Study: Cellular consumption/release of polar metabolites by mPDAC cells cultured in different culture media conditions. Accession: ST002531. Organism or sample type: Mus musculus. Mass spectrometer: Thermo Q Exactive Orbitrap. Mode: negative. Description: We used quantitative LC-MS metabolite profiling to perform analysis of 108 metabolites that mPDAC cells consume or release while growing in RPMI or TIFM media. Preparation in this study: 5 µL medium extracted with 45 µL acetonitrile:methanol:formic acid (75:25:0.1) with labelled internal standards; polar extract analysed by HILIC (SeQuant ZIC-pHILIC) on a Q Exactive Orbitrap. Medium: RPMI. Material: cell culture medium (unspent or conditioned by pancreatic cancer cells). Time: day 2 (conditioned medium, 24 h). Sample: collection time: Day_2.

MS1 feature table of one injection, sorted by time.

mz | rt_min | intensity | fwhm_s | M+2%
252.886 | 7.54 | 1.3e5 | 37 | -
259.078 | 7.54 | 1.1e5 | 11 | -
127.949 | 7.54 | 6.1e4 | 7 | -
161.068 | 7.54 | 5.7e4 | 12 | -
423.997 | 7.54 | 3.1e4 | 6 | -
173.083 | 7.54 | 3.0e4 | 13 | -
145.052 | 7.54 | 2.2e4 | 42 | -
428.841 | 7.54 | 2.2e4 | 14 | -
350.863 | 7.56 | 9.3e4 | 44 | -
135.946 | 7.56 | 5.4e4 | 41 | -
137.942 | 7.56 | 2.8e4 | 13 | -
182.059 | 7.56 | 2.4e4 | 8 | -
380.909 | 7.56 | 2.0e4 | 37 | -
172.993 | 7.58 | 8.0e4 | 12 | -
115.004 | 7.58 | 2.9e4 | 19 | -
433.044 | 7.58 | 2.5e4 | 12 | -
257.927 | 7.58 | 2.5e4 | 16 | -
210.902 | 7.58 | 2.3e4 | 17 | -
126.906 | 7.58 | 2.1e4 | 11 | -
156.067 | 7.58 | 1.9e4 | 17 | -
73.252 | 7.58 | 1.9e4 | 5 | -
373.006 | 7.60 | 8.4e4 | 11 | -
339.994 | 7.60 | 2.9e4 | 8 | -
499.153 | 7.60 | 2.6e4 | 14 | -
553.780 | 7.60 | 2.2e4 | 8 | -
215.069 | 7.60 | 2.0e4 | 6 | -
166.027 | 7.62 | 1.7e5 | 11 | -
199.039 | 7.62 | 1.6e5 | 12 | -
263.146 | 7.62 | 9.2e4 | 14 | -
336.901 | 7.62 | 8.6e4 | 38 | -
346.959 | 7.62 | 4.6e4 | 10 | -
485.137 | 7.62 | 3.0e4 | 34 | -
261.139 | 7.62 | 2.1e4 | 12 | -
368.017 | 7.64 | 3.1e4 | 14 | -
332.862 | 7.64 | 3.0e4 | 29 | -
270.113 | 7.64 | 2.8e4 | 12 | -
94.990 | 7.64 | 2.5e4 | 25 | -
103.023 | 7.64 | 2.4e4 | 7 | -
212.061 | 7.64 | 2.3e4 | 16 | -
171.068 | 7.66 | 1.2e5 | 14 | -
336.010 | 7.66 | 3.5e4 | 12 | -
164.985 | 7.66 | 2.7e4 | 32 | -
215.058 | 7.66 | 2.7e4 | 20 | -
215.999 | 7.66 | 2.1e4 | 13 | -
77.970 | 7.66 | 2.0e4 | 23 | -
104.004 | 7.66 | 2.0e4 | 18 | -
275.937 | 7.66 | 2.0e4 | 41 | -
290.039 | 7.68 | 2.3e5 | 16 | -
162.044 | 7.68 | 1.2e5 | 12 | -
157.027 | 7.68 | 3.4e4 | 10 | -
291.039 | 7.68 | 2.9e4 | 7 | -
76.971 | 7.70 | 2.2e5 | 16 | -
166.959 | 7.70 | 6.5e4 | 44 | -
94.984 | 7.70 | 5.7e4 | 17 | -
241.106 | 7.70 | 5.5e4 | 14 | -
330.864 | 7.70 | 3.2e4 | 30 | -
315.930 | 7.70 | 2.0e4 | 19 | -
424.021 | 7.72 | 3.1e4 | 8 | -
211.099 | 7.72 | 2.1e4 | 34 | -
292.036 | 7.72 | 1.9e4 | 17 | -
138.988 | 7.74 | 8.0e4 | 119 | -
249.105 | 7.74 | 4.3e4 | 13 | -
159.067 | 7.74 | 3.6e4 | 27 | -
116.077 | 7.74 | 3.5e4 | 13 | -
208.061 | 7.74 | 3.4e4 | 13 | -
81.046 | 7.74 | 2.1e4 | 20 | -
198.956 | 7.76 | 1.3e5 | 104 | -
101.025 | 7.76 | 5.0e4 | 24 | -
528.055 | 7.76 | 5.0e4 | 14 | -
458.063 | 7.76 | 3.8e4 | 12 | -
298.093 | 7.76 | 2.9e4 | 13 | -
206.952 | 7.76 | 2.6e4 | 21 | -
140.920 | 7.76 | 2.5e4 | 18 | -
865.188 | 7.76 | 2.1e4 | 20 | -
339.107 | 7.76 | 2.1e4 | 14 | -
412.095 | 7.76 | 2.1e4 | 28 | -
334.157 | 7.76 | 1.9e4 | 13 | -
254.884 | 7.78 | 1.5e5 | 36 | -
276.934 | 7.78 | 7.7e4 | 44 | -
210.933 | 7.78 | 7.6e4 | 36 | -
234.923 | 7.78 | 5.6e4 | 28 | -
286.914 | 7.78 | 4.1e4 | 24 | -
362.061 | 7.78 | 4.0e4 | 31 | -
320.898 | 7.78 | 3.6e4 | 29 | -
128.042 | 7.78 | 2.2e4 | 10 | -
175.956 | 7.78 | 2.1e4 | 10 | -
186.079 | 7.80 | 7.6e4 | 14 | -
274.882 | 7.80 | 4.8e4 | 78 | -
228.934 | 7.80 | 4.6e4 | 37 | -
184.969 | 7.80 | 4.0e4 | 31 | -
155.948 | 7.80 | 3.3e4 | 31 | -
134.974 | 7.80 | 3.2e4 | 30 | -
358.883 | 7.80 | 2.8e4 | 30 | -
139.977 | 7.80 | 2.6e4 | 15 | -
423.072 | 7.80 | 2.4e4 | 14 | -
137.992 | 7.80 | 2.3e4 | 42 | -
294.906 | 7.80 | 2.2e4 | 26 | -
313.933 | 7.82 | 1.5e5 | 32 | -
192.913 | 7.82 | 1.1e5 | 75 | -
122.969 | 7.82 | 6.4e4 | 32 | -
